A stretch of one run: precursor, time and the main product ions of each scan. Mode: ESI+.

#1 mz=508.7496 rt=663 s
(245.950, 63%)
(254.283, 71%)
(256.262, 90%)
(284.292, 66%)
(286.351, 60%)
(298.175, 58%)
(303.273, 100%)
(326.341, 58%)
(371.167, 71%)
(475.807, 64%)

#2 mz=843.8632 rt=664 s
(158.961, 34%)
(226.951, 84%)
(379.278, 40%)
(430.930, 58%)
(617.506, 100%)
(618.513, 78%)
(684.651, 50%)
(839.499, 30%)
(840.498, 99%)
(841.494, 45%)

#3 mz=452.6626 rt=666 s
(123.108, 92%)
(151.033, 94%)
(184.892, 80%)
(221.153, 96%)
(223.176, 80%)
(256.276, 88%)
(311.121, 92%)
(315.171, 96%)
(385.208, 90%)
(391.065, 100%)

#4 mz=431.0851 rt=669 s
(124.937, 10%)
(151.146, 8%)
(158.963, 19%)
(182.893, 9%)
(184.884, 8%)
(226.952, 100%)
(227.961, 14%)
(294.940, 8%)
(428.225, 9%)
(429.351, 10%)

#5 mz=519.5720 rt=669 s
(165.128, 46%)
(235.153, 52%)
(270.321, 67%)
(271.316, 100%)
(318.871, 34%)
(408.295, 40%)
(455.324, 40%)
(474.438, 39%)
(517.448, 41%)
(517.549, 37%)

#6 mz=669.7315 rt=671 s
(226.952, 100%)
(294.943, 43%)
(363.937, 64%)
(371.250, 50%)
(430.912, 72%)
(456.354, 44%)
(600.927, 58%)
(640.942, 57%)
(666.969, 45%)
(668.013, 55%)

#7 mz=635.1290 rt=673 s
(158.963, 55%)
(210.089, 14%)
(226.949, 100%)
(235.136, 15%)
(294.936, 14%)
(362.922, 52%)
(379.187, 14%)
(430.912, 52%)
(631.423, 12%)
(633.419, 32%)

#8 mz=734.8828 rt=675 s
(226.951, 60%)
(236.148, 42%)
(362.927, 22%)
(430.910, 44%)
(432.908, 22%)
(474.382, 42%)
(482.385, 27%)
(500.393, 100%)
(501.386, 27%)
(647.509, 45%)

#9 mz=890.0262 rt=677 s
(207.104, 32%)
(226.948, 31%)
(291.188, 30%)
(430.909, 32%)
(494.571, 34%)
(531.331, 33%)
(685.472, 100%)
(770.570, 29%)
(787.555, 51%)
(788.578, 32%)

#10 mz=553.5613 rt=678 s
(441.216, 15%)
(442.216, 6%)
(455.315, 5%)
(497.278, 100%)
(498.280, 37%)
(499.290, 16%)
(508.544, 8%)
(509.549, 6%)
(550.632, 7%)
(551.349, 14%)

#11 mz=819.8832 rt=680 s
(226.944, 38%)
(498.899, 37%)
(537.305, 99%)
(538.303, 81%)
(539.321, 43%)
(643.535, 67%)
(815.540, 66%)
(815.624, 62%)
(816.519, 57%)
(817.518, 100%)

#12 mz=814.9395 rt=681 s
(146.980, 37%)
(226.949, 57%)
(239.235, 38%)
(270.979, 39%)
(353.273, 52%)
(431.958, 37%)
(537.302, 100%)
(538.302, 48%)
(560.285, 70%)
(643.528, 98%)

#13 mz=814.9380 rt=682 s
(132.988, 29%)
(158.965, 27%)
(226.952, 43%)
(405.839, 32%)
(533.405, 33%)
(537.307, 100%)
(559.279, 37%)
(603.543, 57%)
(682.435, 25%)
(812.563, 55%)

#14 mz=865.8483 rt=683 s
(226.948, 84%)
(230.991, 39%)
(288.106, 26%)
(566.896, 33%)
(583.254, 100%)
(584.256, 41%)
(585.251, 27%)
(609.266, 43%)
(611.283, 42%)
(734.624, 28%)

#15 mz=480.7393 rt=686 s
(157.048, 75%)
(209.065, 89%)
(228.275, 89%)
(229.214, 76%)
(237.114, 90%)
(331.137, 81%)
(351.263, 78%)
(400.697, 75%)
(441.298, 100%)
(478.320, 92%)

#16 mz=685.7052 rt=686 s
(226.954, 37%)
(236.152, 56%)
(276.125, 42%)
(285.152, 42%)
(299.197, 97%)
(337.194, 27%)
(430.914, 30%)
(446.342, 52%)
(683.436, 100%)
(683.578, 27%)

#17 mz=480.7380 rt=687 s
(184.888, 68%)
(265.185, 66%)
(298.325, 68%)
(351.099, 74%)
(365.711, 66%)
(424.958, 62%)
(439.165, 62%)
(441.296, 72%)
(450.682, 68%)
(464.446, 100%)

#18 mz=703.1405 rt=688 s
(158.963, 44%)
(226.952, 52%)
(430.913, 100%)
(466.539, 18%)
(495.264, 14%)
(498.898, 20%)
(566.896, 12%)
(619.493, 25%)
(700.744, 16%)
(701.460, 12%)

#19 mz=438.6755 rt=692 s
(158.965, 73%)
(214.255, 58%)
(226.949, 52%)
(237.988, 39%)
(271.774, 48%)
(301.177, 64%)
(371.166, 100%)
(391.336, 49%)
(409.745, 43%)
(436.218, 43%)

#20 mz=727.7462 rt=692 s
(187.073, 9%)
(226.948, 20%)
(320.873, 10%)
(386.842, 9%)
(449.280, 9%)
(573.403, 10%)
(685.437, 100%)
(686.444, 29%)
(687.435, 20%)
(698.485, 12%)

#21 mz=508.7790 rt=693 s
(137.132, 81%)
(153.086, 68%)
(226.990, 71%)
(240.265, 68%)
(257.296, 71%)
(284.294, 84%)
(437.261, 69%)
(457.402, 69%)
(505.552, 74%)
(506.562, 100%)

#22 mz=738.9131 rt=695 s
(226.949, 63%)
(236.148, 93%)
(265.953, 39%)
(456.370, 47%)
(474.376, 100%)
(483.387, 28%)
(500.396, 66%)
(501.396, 63%)
(661.551, 32%)
(735.483, 41%)

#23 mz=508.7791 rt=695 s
(171.120, 78%)
(254.247, 84%)
(256.261, 94%)
(268.308, 81%)
(270.324, 78%)
(333.193, 76%)
(355.255, 75%)
(423.235, 79%)
(506.562, 90%)
(507.245, 100%)

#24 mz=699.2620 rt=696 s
(226.951, 100%)
(362.924, 32%)
(430.918, 81%)
(498.889, 45%)
(566.885, 29%)
(669.450, 32%)
(670.021, 27%)
(696.012, 31%)
(697.367, 24%)
(697.560, 24%)

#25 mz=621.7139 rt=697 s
(226.950, 15%)
(251.103, 14%)
(293.219, 15%)
(313.270, 14%)
(340.356, 22%)
(519.367, 100%)
(520.362, 49%)
(521.372, 17%)
(603.472, 19%)
(618.496, 21%)

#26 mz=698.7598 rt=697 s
(158.964, 53%)
(218.918, 37%)
(226.953, 100%)
(430.921, 57%)
(498.912, 41%)
(566.889, 90%)
(674.749, 39%)
(695.993, 45%)
(696.602, 40%)
(696.639, 34%)

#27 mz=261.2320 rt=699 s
(71.063, 100%)
(121.083, 96%)
(155.008, 87%)
(189.989, 100%)
(213.885, 63%)
(238.994, 75%)
(244.190, 79%)
(259.119, 62%)

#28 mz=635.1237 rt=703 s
(158.963, 38%)
(226.951, 96%)
(227.953, 12%)
(242.928, 11%)
(362.926, 100%)
(430.913, 100%)
(498.899, 18%)
(566.886, 14%)
(632.523, 16%)
(633.436, 37%)

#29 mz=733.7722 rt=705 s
(226.950, 94%)
(362.922, 63%)
(456.362, 48%)
(474.381, 54%)
(494.558, 44%)
(498.907, 51%)
(500.396, 100%)
(647.513, 69%)
(698.478, 66%)
(698.981, 44%)

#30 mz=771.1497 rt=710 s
(51.912, 11%)
(158.962, 19%)
(226.951, 100%)
(362.929, 25%)
(430.915, 27%)
(498.912, 32%)
(566.888, 26%)
(634.881, 21%)
(706.538, 13%)
(767.499, 12%)

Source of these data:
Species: Cyanobacteria
Mass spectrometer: maXis
Preparation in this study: Cyanobacterial extracts fractionated in 96-well plates, analyzed by LC-ESI-qToF MS/MS on a maXis instrument.
Sample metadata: method: LC-ESI-qToF MS/MS, maXis
Data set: Cyanobacteria
